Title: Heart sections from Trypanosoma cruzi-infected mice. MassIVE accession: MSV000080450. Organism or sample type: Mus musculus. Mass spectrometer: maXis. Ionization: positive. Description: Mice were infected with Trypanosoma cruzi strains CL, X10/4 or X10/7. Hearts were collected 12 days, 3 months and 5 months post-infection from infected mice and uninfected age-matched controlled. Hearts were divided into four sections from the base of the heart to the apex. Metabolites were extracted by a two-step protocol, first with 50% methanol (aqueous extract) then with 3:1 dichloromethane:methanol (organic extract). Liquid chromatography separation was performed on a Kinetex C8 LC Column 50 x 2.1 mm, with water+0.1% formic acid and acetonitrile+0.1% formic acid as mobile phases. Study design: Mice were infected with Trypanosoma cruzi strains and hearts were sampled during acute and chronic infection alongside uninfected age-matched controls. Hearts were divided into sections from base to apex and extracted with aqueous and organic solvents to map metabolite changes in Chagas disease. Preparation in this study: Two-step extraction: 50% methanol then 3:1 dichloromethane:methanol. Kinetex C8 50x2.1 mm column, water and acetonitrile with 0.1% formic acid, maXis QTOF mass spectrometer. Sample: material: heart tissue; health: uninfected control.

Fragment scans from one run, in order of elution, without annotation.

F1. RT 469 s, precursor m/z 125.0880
(81.0543,6) | (83.0624,100) | (84.0499,12) | (96.0842,7) | (97.0772,9) |
(125.0852,27)

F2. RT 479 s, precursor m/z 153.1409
(81.0748,11) | (83.0594,7) | (90.0554,9) | (96.0840,8) | (153.1414,100)

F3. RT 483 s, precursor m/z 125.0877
(83.0624,100) | (84.0561,23) | (84.0695,14) | (90.0380,12) | (123.0518,17) |
(125.0890,46)

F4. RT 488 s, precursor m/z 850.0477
(86.0987,3) | (90.0174,3) | (92.0327,3) | (95.0145,4) | (175.9905,6) |
(184.0740,10) | (212.9153,3) | (245.9388,22) | (246.9221,9) | (247.9321,5) |
(248.9159,3) | (254.9720,4) | (266.9313,4) | (299.9253,5) | (317.9409,4) |
(319.9381,4) | (320.9158,2) | (337.9455,3) | (339.9398,3) | (359.9536,4) |
(411.9381,2) | (431.9540,5) | (451.9532,4) | (471.9694,2) | (523.9543,3) |
(543.9627,7) | (563.9653,7) | (655.9818,5) | (675.9830,11) | (676.9941,2) |
(695.9758,3) | (807.8956,3) | (807.9989,100) | (809.0054,14) | (810.0120,3) |
(850.0466,8)

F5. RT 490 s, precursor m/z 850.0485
(90.0161,5) | (125.0013,3) | (129.9891,4) | (153.0025,4) | (154.9965,3) |
(175.9938,3) | (184.0754,15) | (212.9186,5) | (238.9607,3) | (243.9434,3) |
(244.9249,3) | (245.9381,23) | (246.9217,9) | (247.9367,5) | (254.9720,4) |
(266.9314,3) | (268.9233,3) | (297.9329,3) | (299.9287,10) | (317.9425,7) |
(319.9368,4) | (320.9142,4) | (337.9459,8) | (359.9486,4) | (431.9494,7) |
(451.9516,4) | (471.9593,3) | (543.9649,5) | (563.9679,12) | (655.9794,5) |
(675.9763,13) | (693.9856,5) | (695.9872,4) | (807.9976,100) | (809.0006,15) |
(850.0500,7)

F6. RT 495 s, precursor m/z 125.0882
(83.0642,100) | (84.0570,17) | (105.0463,10) | (107.0632,30) | (108.0667,31) |
(125.0886,65)

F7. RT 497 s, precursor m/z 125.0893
(83.0638,100) | (84.0485,29) | (84.0683,65)

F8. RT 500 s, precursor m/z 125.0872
(83.0634,100) | (84.0643,46) | (125.0867,66)

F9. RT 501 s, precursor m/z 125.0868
(83.0627,100) | (84.0596,41) | (107.0642,49) | (108.0590,17) | (111.0697,20)

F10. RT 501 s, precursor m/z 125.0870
(81.0728,18) | (83.0655,100) | (84.0470,23) | (84.0647,35) | (107.0649,26)

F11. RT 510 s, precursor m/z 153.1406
(80.0525,3) | (83.0590,7) | (93.0337,4) | (96.0838,14) | (97.0880,4) |
(105.0507,3) | (110.0749,9) | (111.0626,4) | (114.0951,4) | (123.0872,4) |
(125.1078,6) | (137.0971,6) | (153.1415,100)

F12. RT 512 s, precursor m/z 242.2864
(95.0499,11) | (108.0545,10) | (111.0365,12) | (113.0182,17) | (129.0498,15) |
(135.0582,7) | (136.0726,5) | (173.0737,11) | (213.1131,9) | (224.1635,6) |
(242.2885,100)

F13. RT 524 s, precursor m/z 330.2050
(74.9442,10) | (83.0643,55) | (84.0491,12) | (107.0643,17) | (124.0904,100) |
(125.0898,8) | (133.1022,11) | (146.9711,9) | (147.0817,9) | (147.1145,11) |
(148.0896,71) | (160.1088,10) | (165.1146,84) | (166.0969,8) | (172.0938,8) |
(190.1144,6) | (207.1266,24) | (208.1257,3) | (230.1454,16) | (260.1238,10) |
(268.2251,8) | (272.1560,5) | (273.1225,10) | (330.2030,13)

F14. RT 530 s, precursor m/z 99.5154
(92.9447,8) | (97.0135,100) | (98.0102,18)

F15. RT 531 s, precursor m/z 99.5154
(74.9397,27) | (86.0053,13) | (88.0064,64) | (97.0125,100) | (98.0099,22)

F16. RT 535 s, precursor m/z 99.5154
(74.9388,26) | (87.0032,6) | (88.0070,38) | (89.0048,6) | (90.0035,8) |
(92.9540,20) | (96.9347,4) | (96.9534,8) | (97.0129,100) | (98.0123,19)

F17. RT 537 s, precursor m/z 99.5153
(74.9392,45) | (85.9365,13) | (88.0077,66) | (92.9495,30) | (97.0125,100) |
(97.1348,21) | (98.0096,39)

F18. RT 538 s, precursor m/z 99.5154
(74.9410,17) | (79.0015,8) | (88.0076,11) | (92.9481,7) | (97.0126,100) |
(98.0095,5)

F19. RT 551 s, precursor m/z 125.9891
(83.9720,3) | (84.9618,100) | (85.9633,6) | (90.9454,3) | (98.9663,3) |
(101.9472,4) | (102.9506,3) | (102.9724,40) | (112.0294,4) | (112.9806,2) |
(116.9754,7) | (120.9614,2) | (120.9836,12)

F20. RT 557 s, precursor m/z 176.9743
(84.9632,23) | (85.0810,13) | (86.9568,13) | (87.0244,17) | (91.0559,100) |
(92.9069,11) | (94.9051,24) | (95.0881,13) | (98.9781,11) | (108.9590,17) |
(114.9466,16) | (115.0540,13) | (116.9457,17) | (116.9742,21) | (119.0500,24) |
(120.0895,12) | (121.9693,13) | (122.1039,22) | (126.9722,13) | (130.9231,35) |
(131.0015,10) | (133.1295,5) | (135.0221,20) | (145.9949,10) | (146.0235,16) |
(149.9886,9) | (151.0481,6) | (154.9692,12) | (155.0128,19) | (157.9943,13) |
(161.0704,16) | (166.0285,11) | (167.0221,15) | (174.9740,14)

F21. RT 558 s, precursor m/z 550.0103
(74.9343,35) | (90.9493,30) | (92.9485,25) | (95.0132,32) | (110.9580,23) |
(115.9609,35) | (133.9737,100) | (135.9786,23) | (151.9817,35) | (173.9930,19) |
(175.9970,17) | (184.9586,23) | (201.9613,17) | (203.9624,17) | (212.9204,17) |
(234.9755,20) | (246.9238,22) | (247.9308,77) | (247.9978,17) | (248.9162,16) |
(249.8999,26) | (250.9119,46) | (251.0707,16) | (292.8661,21) | (292.9177,17) |
(320.9041,18) | (330.9618,18) | (341.9328,26) | (358.9316,18) | (398.2156,18) |
(417.2871,16) | (441.4699,18) | (507.9919,17) | (519.0030,29) | (526.9918,22) |
(545.9675,32)

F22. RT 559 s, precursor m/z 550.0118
(74.9368,16) | (90.9490,20) | (108.9590,26) | (110.9576,15) | (113.9669,26) |
(115.9622,92) | (116.9734,26) | (120.9811,16) | (133.9736,100) | (151.9807,28) |
(166.9492,18) | (167.0251,26) | (182.9720,21) | (199.9783,18) | (230.9359,31) |
(231.9738,18) | (245.9426,28) | (247.9313,24) | (248.9243,38) | (255.2169,18) |
(274.8976,26) | (293.9488,16) | (309.0199,16) | (321.9515,18) | (350.3606,22) |
(358.7440,16) | (433.9448,29) | (453.9181,16) | (462.8903,16) | (477.1915,16) |
(495.9810,21) | (497.3727,16) | (525.4420,18) | (526.9972,26) | (545.9600,20) |
(548.0226,20)

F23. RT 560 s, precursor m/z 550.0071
(84.0834,39) | (90.9519,22) | (95.0148,20) | (108.9634,21) | (114.9629,16) |
(115.9633,100) | (119.9606,17) | (127.9539,17) | (131.9757,33) | (133.9691,77) |
(134.9754,29) | (149.0063,17) | (149.9538,17) | (151.9836,54) | (155.0016,17) |
(159.0059,23) | (183.9639,17) | (199.0414,17) | (204.0788,16) | (247.9354,59) |
(254.9810,19) | (260.9662,21) | (266.9349,40) | (270.0336,18) | (276.8358,19) |
(281.8727,21) | (342.8737,17) | (342.9300,31) | (344.9572,19) | (420.8324,23) |
(447.4794,22) | (454.9462,21) | (472.9649,17) | (510.0518,17) | (543.9707,31) |
(545.9539,18)

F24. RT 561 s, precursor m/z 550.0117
(74.9380,21) | (90.9503,33) | (92.9477,29) | (94.9447,14) | (95.0115,78) |
(102.9719,17) | (115.9631,61) | (131.9781,21) | (133.9740,100) | (151.9836,42) |
(152.0496,17) | (153.9907,24) | (175.9931,28) | (184.9552,21) | (185.9516,19) |
(191.0337,14) | (225.9622,18) | (230.9445,15) | (234.9682,20) | (247.9323,58) |
(248.9756,14) | (249.8988,16) | (250.9105,14) | (262.9342,14) | (265.9425,22) |
(273.9034,17) | (309.1961,16) | (320.9408,18) | (341.7512,16) | (350.8625,14) |
(363.3467,21) | (499.4920,14) | (508.1030,15) | (527.4979,24) | (528.9979,15) |
(543.9642,22)

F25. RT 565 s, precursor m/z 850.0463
(86.0619,7) | (95.0118,9) | (111.9783,6) | (137.0101,6) | (151.0061,7) |
(153.9870,6) | (175.9920,7) | (210.9233,6) | (234.9634,8) | (245.9340,20) |
(247.9305,13) | (249.0897,7) | (249.9008,8) | (249.9478,8) | (264.9338,6) |
(266.9246,7) | (297.9344,7) | (309.1540,6) | (316.9317,6) | (319.9225,7) |
(337.9443,9) | (370.2037,6) | (389.9332,10) | (431.9417,9) | (451.9527,10) |
(484.2003,6) | (499.5573,6) | (543.9529,10) | (563.9664,12) | (596.7789,8) |
(655.9800,17) | (675.9880,17) | (676.9848,9) | (693.9849,6) | (808.0015,100) |
(809.0117,28)

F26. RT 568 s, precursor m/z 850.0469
(92.0325,5) | (95.0132,5) | (115.0890,5) | (127.0941,4) | (134.9948,4) |
(166.0283,3) | (175.9953,6) | (186.9632,4) | (191.1266,3) | (210.0605,4) |
(213.9817,4) | (233.9969,4) | (234.9662,7) | (236.9621,6) | (237.0414,3) |
(242.9446,3) | (243.9433,7) | (245.9368,12) | (246.9202,6) | (248.9156,4) |
(263.9539,7) | (317.9389,4) | (319.9315,6) | (351.6573,4) | (429.9606,5) |
(431.9435,6) | (445.9571,4) | (500.3850,5) | (543.9508,5) | (621.9813,4) |
(635.9771,4) | (675.9672,10) | (808.0041,100) | (809.0154,21) | (810.0118,5) |
(850.0475,7)

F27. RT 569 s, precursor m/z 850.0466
(89.9981,5) | (95.0107,5) | (153.0072,6) | (175.9956,4) | (185.9581,4) |
(212.9164,6) | (227.9271,5) | (233.9767,3) | (236.9529,3) | (245.9363,9) |
(248.9201,4) | (257.9713,4) | (263.9472,6) | (294.9468,4) | (299.9282,4) |
(300.9121,4) | (310.9808,4) | (319.9303,7) | (359.9514,5) | (392.0672,5) |
(439.1619,4) | (451.9614,5) | (456.8803,3) | (471.9679,5) | (563.9643,13) |
(597.8040,3) | (600.0079,5) | (647.2546,4) | (655.9753,4) | (656.2145,4) |
(675.9777,22) | (687.7203,3) | (695.9865,4) | (807.9993,100) | (809.0062,10) |
(812.2531,4)

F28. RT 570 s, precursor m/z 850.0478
(75.0061,5) | (120.0837,4) | (185.9515,4) | (236.9630,5) | (245.9370,11) |
(246.9207,9) | (252.9762,4) | (254.9723,7) | (319.9354,8) | (320.9188,5) |
(339.9435,6) | (359.9383,5) | (379.0334,6) | (389.0015,4) | (391.9310,6) |
(411.9493,5) | (431.9565,6) | (432.9359,4) | (451.9651,6) | (452.9516,6) |
(523.9539,5) | (533.2600,4) | (542.8652,5) | (543.9610,13) | (561.9762,5) |
(563.9571,4) | (583.9728,4) | (655.9709,5) | (675.9753,13) | (693.9899,8) |
(695.9912,4) | (807.9139,5) | (808.0009,100) | (809.0065,21) | (810.0048,4) |
(850.0461,10)

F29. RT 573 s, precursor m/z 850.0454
(92.0363,5) | (175.9900,8) | (184.9735,4) | (230.9338,4) | (232.9279,8) |
(243.9431,9) | (245.9367,15) | (246.9182,8) | (248.9275,5) | (254.9751,4) |
(266.9220,7) | (267.9162,4) | (299.9300,6) | (317.9386,11) | (319.9428,4) |
(321.9392,4) | (339.9537,5) | (340.9295,7) | (357.2457,5) | (359.9466,6) |
(431.9491,10) | (451.9489,4) | (523.9524,5) | (525.2283,4) | (543.9675,15) |
(563.9619,14) | (583.9780,5) | (675.9791,29) | (676.9991,4) | (693.9697,4) |
(801.3712,4) | (808.0020,100) | (809.0126,12) | (810.0141,5) | (817.5804,4) |
(850.0463,15)

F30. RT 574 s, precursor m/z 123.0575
(78.0364,25) | (79.0442,4) | (80.0529,77) | (96.0481,16) | (97.0494,3) |
(99.0036,3) | (106.0300,5) | (108.9605,3) | (111.0331,3) | (117.9663,4) |
(123.0577,100)

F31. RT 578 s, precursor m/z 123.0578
(78.0352,10) | (80.0522,65) | (96.0503,11) | (105.0489,3) | (123.0579,100)

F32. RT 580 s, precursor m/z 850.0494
(102.0596,4) | (107.0906,4) | (154.9991,7) | (173.9970,5) | (182.9711,7) |
(188.9621,3) | (245.0235,4) | (245.9378,16) | (246.9169,6) | (246.9371,4) |
(247.9349,3) | (248.9171,6) | (266.9297,7) | (317.9385,8) | (319.9309,9) |
(320.9230,8) | (337.9394,5) | (357.9729,4) | (431.9406,6) | (446.7308,4) |
(451.9573,6) | (455.9981,4) | (461.9890,5) | (466.9978,4) | (469.9716,3) |
(543.9512,5) | (563.7359,4) | (563.9796,3) | (600.6469,4) | (624.8852,4) |
(675.9827,13) | (676.9880,7) | (693.9924,5) | (807.9984,100) | (809.0126,15) |
(850.0378,9)

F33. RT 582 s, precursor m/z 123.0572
(78.0290,6) | (79.0454,5) | (80.0512,80) | (81.0352,4) | (96.0482,17) |
(106.0228,4) | (114.9393,4) | (123.0579,100)

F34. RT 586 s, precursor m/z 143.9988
(82.0576,15) | (84.9611,100) | (117.0599,15) | (122.0214,14) | (125.9184,13) |
(129.9581,12) | (130.0495,20)

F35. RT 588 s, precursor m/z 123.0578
(78.0378,13) | (80.0525,50) | (81.0538,4) | (90.9891,5) | (96.0488,28) |
(123.0583,100)

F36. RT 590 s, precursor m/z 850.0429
(155.9820,8) | (175.9900,11) | (182.9739,11) | (185.9468,6) | (190.0115,6) |
(208.9375,4) | (227.0068,5) | (234.9742,7) | (245.9338,11) | (246.9288,4) |
(257.9409,5) | (258.9669,6) | (266.9285,6) | (299.9299,14) | (315.9453,7) |
(319.9342,18) | (320.9370,5) | (339.9396,13) | (406.4549,5) | (411.9389,6) |
(431.9487,7) | (462.9163,5) | (471.9549,6) | (523.9604,8) | (543.9607,6) |
(563.9715,6) | (564.9482,5) | (636.9703,5) | (641.8267,5) | (675.9827,11) |
(693.9870,5) | (695.9918,5) | (807.9995,100) | (809.0061,21) | (809.9910,5) |
(850.0505,12)

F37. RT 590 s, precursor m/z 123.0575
(78.0384,9) | (78.9522,3) | (80.0518,94) | (83.0652,6) | (95.0495,3) |
(96.0484,16) | (123.0574,100)

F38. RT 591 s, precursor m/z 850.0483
(125.9939,2) | (149.9535,2) | (152.9998,2) | (156.0035,4) | (175.9910,3) |
(182.9653,4) | (198.0136,3) | (203.9650,4) | (234.9645,5) | (236.9645,9) |
(243.9420,4) | (245.9372,7) | (248.9154,4) | (258.9633,5) | (259.9672,2) |
(266.9281,8) | (284.9431,2) | (301.9572,2) | (345.3556,3) | (370.9778,3) |
(388.9773,4) | (404.2496,2) | (411.9413,5) | (416.3851,3) | (429.9547,2) |
(431.9476,8) | (523.9559,6) | (543.9565,5) | (583.9748,4) | (655.9837,7) |
(675.9761,19) | (694.0046,4) | (694.9781,3) | (695.9863,3) | (808.0023,100) |
(808.9978,12)

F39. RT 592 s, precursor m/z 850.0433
(95.0149,3) | (151.0089,4) | (185.9599,5) | (203.9613,4) | (235.9817,5) |
(236.9615,8) | (237.9447,4) | (245.9020,3) | (245.9376,26) | (246.9283,8) |
(254.9707,3) | (266.9283,9) | (268.9244,3) | (278.9766,4) | (299.9171,4) |
(317.9389,4) | (319.9324,6) | (320.9321,7) | (359.9443,4) | (360.9344,5) |
(380.8094,4) | (412.9556,4) | (449.9584,6) | (451.9752,4) | (460.9539,4) |
(485.0448,3) | (543.9553,12) | (563.9731,7) | (615.6903,3) | (675.9937,9) |
(694.0095,4) | (695.9860,4) | (808.0001,100) | (809.0139,16) | (810.0089,5) |
(850.0386,11)

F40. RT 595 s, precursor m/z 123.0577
(78.0360,7) | (80.0518,36) | (96.0471,26) | (123.0579,100)
